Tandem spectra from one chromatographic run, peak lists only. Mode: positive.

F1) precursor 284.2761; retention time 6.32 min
# Trace [below 5%]
88.0294
# Minor [5-25%]
102.0462,200.1740
# Dominant [above 60% of base peak]
284.2762

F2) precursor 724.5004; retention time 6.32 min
# Trace [below 5%]
120.9248,550.4745,585.4848,586.4872,590.4699,683.4625,722.4705
# Minor [5-25%]
163.9754,549.4711,563.4987,685.4396,686.4453
# Major [25-60%]
548.4598
# Dominant [above 60% of base peak]
724.4988

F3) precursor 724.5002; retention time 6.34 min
# Trace [below 5%]
120.9248,163.9748,550.4828,563.4976,564.5026,585.4805,586.4865,683.4722,686.4400,721.4694
# Minor [5-25%]
549.4674,685.4390
# Major [25-60%]
548.4630
# Dominant [above 60% of base peak]
724.5004

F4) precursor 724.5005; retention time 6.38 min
# Trace [below 5%]
120.9246,228.9616,687.4556
# Minor [5-25%]
163.9755,534.4905,549.4733,563.5048,585.4861,683.4600,686.4403,721.4673
# Major [25-60%]
548.4634,685.4382
# Dominant [above 60% of base peak]
724.4998

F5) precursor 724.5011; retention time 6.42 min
# Minor [5-25%]
120.9239,184.8599,310.2927,535.4861,549.4722,563.4987,683.4717,686.4435
# Major [25-60%]
163.9758,548.4623,552.4954,685.4375
# Dominant [above 60% of base peak]
534.4839,724.5002

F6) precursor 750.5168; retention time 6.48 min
# Trace [below 5%]
123.0762,163.9745,184.8594,186.9656,284.8026,519.2656,576.5113,589.5139,611.5025,747.4903
# Minor [5-25%]
574.4806,575.4847,748.4926
# Dominant [above 60% of base peak]
750.5175

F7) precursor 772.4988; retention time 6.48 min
# Trace [below 5%]
713.4146
# Minor [5-25%]
194.9765,346.7693,512.4876
# Major [25-60%]
511.4899,772.5013
# Dominant [above 60% of base peak]
510.4833

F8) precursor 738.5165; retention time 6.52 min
# Trace [below 5%]
184.8607,194.9743,575.5042,600.5096,735.4799
# Minor [5-25%]
120.9257,563.4865,577.5161,597.4848,599.5001,697.4827
# Major [25-60%]
163.9763,562.4799
# Dominant [above 60% of base peak]
738.5178

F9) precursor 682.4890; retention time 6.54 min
# Trace [below 5%]
284.7979
# Minor [5-25%]
184.8593,185.8594,228.2070,492.4771,493.4804,495.2615,507.4519,520.2654,551.3306,663.4573
# Major [25-60%]
506.4487,519.2584
# Dominant [above 60% of base peak]
682.4888

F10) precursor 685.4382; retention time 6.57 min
# Trace [below 5%]
184.8596,228.2056,300.2762,328.3086,506.4530
# Minor [5-25%]
264.2501,282.2620,493.4769,510.4847,511.4836,519.2543,682.4896
# Major [25-60%]
492.4724
# Dominant [above 60% of base peak]
685.4386

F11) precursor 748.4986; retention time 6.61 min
# Trace [below 5%]
104.9492,116.9519,160.9476,220.9841,460.2892,572.4604,577.4985,592.4921,604.5327,688.4829,730.4892,731.4941
# Minor [5-25%]
576.4956
# Dominant [above 60% of base peak]
748.4988

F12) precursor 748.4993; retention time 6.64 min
# Trace [below 5%]
731.4941
# Minor [5-25%]
577.4993,730.4892
# Major [25-60%]
576.4961
# Dominant [above 60% of base peak]
748.4995

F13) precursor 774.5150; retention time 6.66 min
# Trace [below 5%]
160.9506,202.9641,220.9768,314.1931,486.3104,536.4999,548.3106,712.5150,714.5010,715.5037,756.5041,757.5118
# Dominant [above 60% of base peak]
774.5151

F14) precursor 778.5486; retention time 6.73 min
# Trace [below 5%]
604.5136,644.5235,774.5172
# Minor [5-25%]
602.5115,603.5148,775.5189,776.5209
# Dominant [above 60% of base peak]
778.5494

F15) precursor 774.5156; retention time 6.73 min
# Trace [below 5%]
194.9756,756.5052,757.5080
# Minor [5-25%]
603.5106
# Major [25-60%]
602.5122
# Dominant [above 60% of base peak]
774.5156

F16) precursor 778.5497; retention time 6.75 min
# Trace [below 5%]
604.5218,774.5182,776.5190
# Minor [5-25%]
603.5165,775.5182
# Major [25-60%]
602.5119
# Dominant [above 60% of base peak]
778.5494

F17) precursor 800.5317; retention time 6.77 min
# Trace [below 5%]
123.0003,194.9759,220.9736,499.2483,624.5012,740.5106,744.5345,748.5035,782.5184,783.5300,797.4799,797.5621
# Dominant [above 60% of base peak]
800.5312

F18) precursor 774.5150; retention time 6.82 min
# Trace [below 5%]
120.9481,160.9533,194.9765,220.9763,346.7721,576.4993,577.5118,603.5099,757.5203,771.5201,772.5000
# Minor [5-25%]
602.5140,756.5013
# Dominant [above 60% of base peak]
774.5147

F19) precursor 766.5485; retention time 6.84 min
# Trace [below 5%]
163.9761,592.5206,632.5228,678.4487
# Minor [5-25%]
591.5150
# Major [25-60%]
590.5093
# Dominant [above 60% of base peak]
766.5482

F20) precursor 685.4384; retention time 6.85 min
# Trace [below 5%]
184.8608,302.2846,476.4727,513.5004,519.2569,520.2641,549.4834
# Minor [5-25%]
228.2098,266.2657,284.2774,495.4894,512.4966
# Major [25-60%]
494.4873
# Dominant [above 60% of base peak]
685.4377

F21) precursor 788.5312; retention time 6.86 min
# Trace [below 5%]
160.9478,234.9171,700.4407,726.5262,728.4997,732.5012,733.4982,771.5254,772.5243
# Minor [5-25%]
770.5173
# Dominant [above 60% of base peak]
788.5305

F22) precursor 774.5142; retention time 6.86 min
# Trace [below 5%]
152.9843,372.1673,603.5107,692.4567,713.4208,756.4938,757.4998,770.5574,771.5496,772.5156
# Minor [5-25%]
194.9753,602.5139
# Dominant [above 60% of base peak]
774.5147

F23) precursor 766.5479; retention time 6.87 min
# Trace [below 5%]
592.5162
# Minor [5-25%]
591.5132
# Major [25-60%]
590.5106
# Dominant [above 60% of base peak]
766.5482

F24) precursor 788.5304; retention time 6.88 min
# Trace [below 5%]
160.9480,500.3264,732.5012,733.5070,770.5166,771.5221,772.5264
# Dominant [above 60% of base peak]
788.5319

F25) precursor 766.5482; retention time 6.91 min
# Trace [below 5%]
592.5167
# Minor [5-25%]
591.5137
# Major [25-60%]
590.5110
# Dominant [above 60% of base peak]
766.5483

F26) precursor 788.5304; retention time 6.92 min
# Trace [below 5%]
160.9480,220.9780,314.1950,500.3298,550.5184,616.5179,726.5223,732.5016,733.5024,770.5184,771.5215,772.5297,786.5435
# Dominant [above 60% of base peak]
788.5298

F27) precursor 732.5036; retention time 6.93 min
# Trace [below 5%]
160.9490,244.2067,310.2958,538.5156,554.5130,555.5191,561.5047,589.5168,714.4938,715.4927
# Minor [5-25%]
536.4988,537.5047
# Major [25-60%]
560.5009
# Dominant [above 60% of base peak]
732.5034

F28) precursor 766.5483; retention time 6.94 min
# Trace [below 5%]
576.5336,592.5191,678.4445,685.4346,763.5554
# Minor [5-25%]
591.5123
# Major [25-60%]
590.5101
# Dominant [above 60% of base peak]
766.5468

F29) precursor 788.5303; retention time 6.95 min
# Trace [below 5%]
124.0471,160.9483,220.9796,473.3572,617.5354,732.5043,733.5020,771.5333,786.0285,786.5450
# Minor [5-25%]
616.5258,770.5206,785.5405
# Dominant [above 60% of base peak]
788.5302

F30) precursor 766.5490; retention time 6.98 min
# Trace [below 5%]
306.3008,558.5242,587.5190,594.5460,685.4385,764.5543
# Minor [5-25%]
324.3139,576.5336,577.5388,591.5183,678.4547,763.5563
# Major [25-60%]
590.5095
# Dominant [above 60% of base peak]
766.5489

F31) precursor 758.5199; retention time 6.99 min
# Trace [below 5%]
292.2845,310.2928,562.5297,579.5059,583.5465,587.5195,740.5150,756.5503
# Minor [5-25%]
564.5347,565.5385,582.5408,586.5138,755.5511
# Dominant [above 60% of base peak]
758.5191

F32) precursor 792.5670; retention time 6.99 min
# Trace [below 5%]
198.9445,346.7736,618.5375,701.4373,733.5142
# Minor [5-25%]
616.5298,617.5317,732.4982,788.5312,790.5381
# Major [25-60%]
789.5351
# Dominant [above 60% of base peak]
792.5648

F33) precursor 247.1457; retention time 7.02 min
# Trace [below 5%]
83.0096,104.9481,125.0518
# Minor [5-25%]
107.0173,148.0517,165.0829,184.8604
# Dominant [above 60% of base peak]
124.0478

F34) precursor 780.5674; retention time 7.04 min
# Trace [below 5%]
184.8576,198.9480,606.5301,646.5381,692.4797,693.4661,777.5271,778.5515
# Minor [5-25%]
604.5270,605.5328
# Dominant [above 60% of base peak]
780.5649

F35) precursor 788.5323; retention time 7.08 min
# Trace [below 5%]
124.0460,160.9502,220.9810,234.9122,591.5554,700.4281,727.4329,733.5128,770.5266,771.5300,784.5789
# Minor [5-25%]
732.5089,785.5457
# Dominant [above 60% of base peak]
788.5297

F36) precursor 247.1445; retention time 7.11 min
# Minor [5-25%]
80.8980,83.0107,104.9483,107.0209,149.0522,166.0800,184.8615
# Major [25-60%]
148.0502
# Dominant [above 60% of base peak]
124.0473

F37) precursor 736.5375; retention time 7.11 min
# Trace [below 5%]
104.9476,120.9252,546.5258,575.5015,597.4719,598.4828
# Minor [5-25%]
163.9760,561.4990,695.4618,697.4784,733.5052,734.4776
# Major [25-60%]
560.5016
# Dominant [above 60% of base peak]
736.5368

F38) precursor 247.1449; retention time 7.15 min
# Trace [below 5%]
166.0845,166.9747
# Minor [5-25%]
80.8966,104.9484,107.0160,125.0514,165.0812,184.8611
# Major [25-60%]
148.0513
# Dominant [above 60% of base peak]
124.0476

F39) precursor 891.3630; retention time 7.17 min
# Trace [below 5%]
184.8631,415.1414,416.1353,446.7181,710.5143,774.5412,889.6574
# Minor [5-25%]
772.5361,773.5403
# Dominant [above 60% of base peak]
891.3616

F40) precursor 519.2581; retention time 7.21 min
# Trace [below 5%]
104.9486,122.9998,174.9996,177.0570,184.8574,249.1220,293.1496,319.1489,446.3996,459.2723,461.2531,517.3650,517.4620
# Dominant [above 60% of base peak]
519.2577

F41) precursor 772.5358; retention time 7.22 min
# Trace [below 5%]
160.9490,220.9798,223.0402,299.0438,355.0594,359.0175,371.0907,429.0827,596.4981,600.5386,710.5297,754.5276,755.5310
# Dominant [above 60% of base peak]
772.5362

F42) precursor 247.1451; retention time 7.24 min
# Minor [5-25%]
107.0167,107.9270,148.0511,165.0798,184.8540,185.8626
# Dominant [above 60% of base peak]
124.0473

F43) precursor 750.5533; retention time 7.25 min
# Trace [below 5%]
560.5396,576.5217
# Minor [5-25%]
575.5186
# Major [25-60%]
574.5156
# Dominant [above 60% of base peak]
750.5543

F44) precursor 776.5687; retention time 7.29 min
# Trace [below 5%]
299.0453,355.0554,371.0925,550.4794,551.4850,576.4930,577.4953,602.5408
# Minor [5-25%]
600.5309,601.5336,772.5378,774.5375
# Major [25-60%]
773.5386
# Dominant [above 60% of base peak]
776.5692

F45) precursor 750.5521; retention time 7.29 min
# Trace [below 5%]
324.3132,342.3254,551.4811,561.5470,576.5126,578.5547,587.5502,685.4344,748.4862
# Minor [5-25%]
550.4749,560.5375,575.5176
# Major [25-60%]
574.5150
# Dominant [above 60% of base peak]
750.5535

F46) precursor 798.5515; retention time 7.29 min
# Trace [below 5%]
104.9480,184.8591,268.9791,550.4728,577.4930,619.5424,739.4280,794.5814,795.4523
# Minor [5-25%]
186.9669,576.4954,795.5848,796.5854
# Dominant [above 60% of base peak]
798.5513

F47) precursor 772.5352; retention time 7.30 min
# Trace [below 5%]
184.8581,223.0364,324.3107,355.0685,551.4763,577.5060,601.5396,687.4384
# Minor [5-25%]
550.4763,576.4941,578.5497,600.5312,754.5253
# Dominant [above 60% of base peak]
772.5366

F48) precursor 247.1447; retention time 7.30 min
# Trace [below 5%]
80.8989,162.9645
# Minor [5-25%]
104.9487,107.0185,125.0487,165.0831,184.8583
# Major [25-60%]
148.0518
# Dominant [above 60% of base peak]
124.0469

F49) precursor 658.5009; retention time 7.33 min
# Minor [5-25%]
578.5001,598.4795,599.4803
# Major [25-60%]
577.4991
# Dominant [above 60% of base peak]
576.4953

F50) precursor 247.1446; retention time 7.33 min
# Trace [below 5%]
80.8978
# Minor [5-25%]
148.0520,166.9774,184.8597
# Dominant [above 60% of base peak]
124.0469

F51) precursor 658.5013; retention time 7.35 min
# Minor [5-25%]
578.5013,598.4801
# Major [25-60%]
577.5006
# Dominant [above 60% of base peak]
576.4944

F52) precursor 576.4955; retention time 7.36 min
# Trace [below 5%]
160.9903,186.9688,235.1099,282.8054,305.2292,562.5213,573.2944,574.4779
# Minor [5-25%]
123.0006,175.0074,184.8594,519.2581,573.4870
# Dominant [above 60% of base peak]
576.4957

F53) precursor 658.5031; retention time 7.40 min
# Trace [below 5%]
340.2510,600.4929
# Minor [5-25%]
80.8990,184.8597,519.2601,578.5063,598.4675,599.4761,602.5177,603.5161
# Major [25-60%]
577.5004
# Dominant [above 60% of base peak]
576.4953

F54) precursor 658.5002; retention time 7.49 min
# Trace [below 5%]
655.4979
# Minor [5-25%]
123.0000,184.8593,495.2737,519.2648,574.4890,578.4998,587.5556,598.4751,599.4804,602.5334,655.5670
# Major [25-60%]
577.4996
# Dominant [above 60% of base peak]
576.4964

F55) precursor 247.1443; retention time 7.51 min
# Minor [5-25%]
80.8966,82.8956,104.9487,107.0178,148.0536,165.0838,166.9768,184.8604
# Dominant [above 60% of base peak]
124.0474

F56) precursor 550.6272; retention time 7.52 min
# Trace [below 5%]
104.9463,185.8577,186.9693,197.0499,209.0518,298.3299,308.2809,323.1285,346.7747,377.2234,536.5073,548.6098
# Minor [5-25%]
184.8599
# Dominant [above 60% of base peak]
550.6260

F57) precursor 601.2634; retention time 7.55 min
# Trace [below 5%]
186.9611,599.4866,599.5405
# Minor [5-25%]
175.0057,184.8617,521.2613
# Major [25-60%]
520.2598
# Dominant [above 60% of base peak]
519.2578

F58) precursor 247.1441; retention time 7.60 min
# Trace [below 5%]
184.8554
# Minor [5-25%]
82.8959,107.0190,125.0497,148.0523,162.9624
# Dominant [above 60% of base peak]
124.0461

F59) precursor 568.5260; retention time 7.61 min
# Minor [5-25%]
184.8611,284.2737,307.2975,532.4951,565.6119,566.6214
# Major [25-60%]
244.2055,282.2623,310.2920,325.3138,551.5168
# Dominant [above 60% of base peak]
306.2998,324.3116,550.5153

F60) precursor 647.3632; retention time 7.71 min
# Trace [below 5%]
115.0456,137.0313,146.9673,184.8611,349.2707,367.2789,531.4351,587.5486,588.5450,591.5104,645.3487
# Minor [5-25%]
590.5098,645.5201
# Dominant [above 60% of base peak]
647.3635

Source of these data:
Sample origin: Xenorhabdus hominickii
MS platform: impact HD
Preparation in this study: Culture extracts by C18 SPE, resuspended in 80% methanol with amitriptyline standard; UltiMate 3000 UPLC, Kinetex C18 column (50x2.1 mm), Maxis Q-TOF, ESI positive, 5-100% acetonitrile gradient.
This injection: strain: DSM 17903; extract: water; medium: DSMZ medium 830; setting: growth temperature 30 C
Title: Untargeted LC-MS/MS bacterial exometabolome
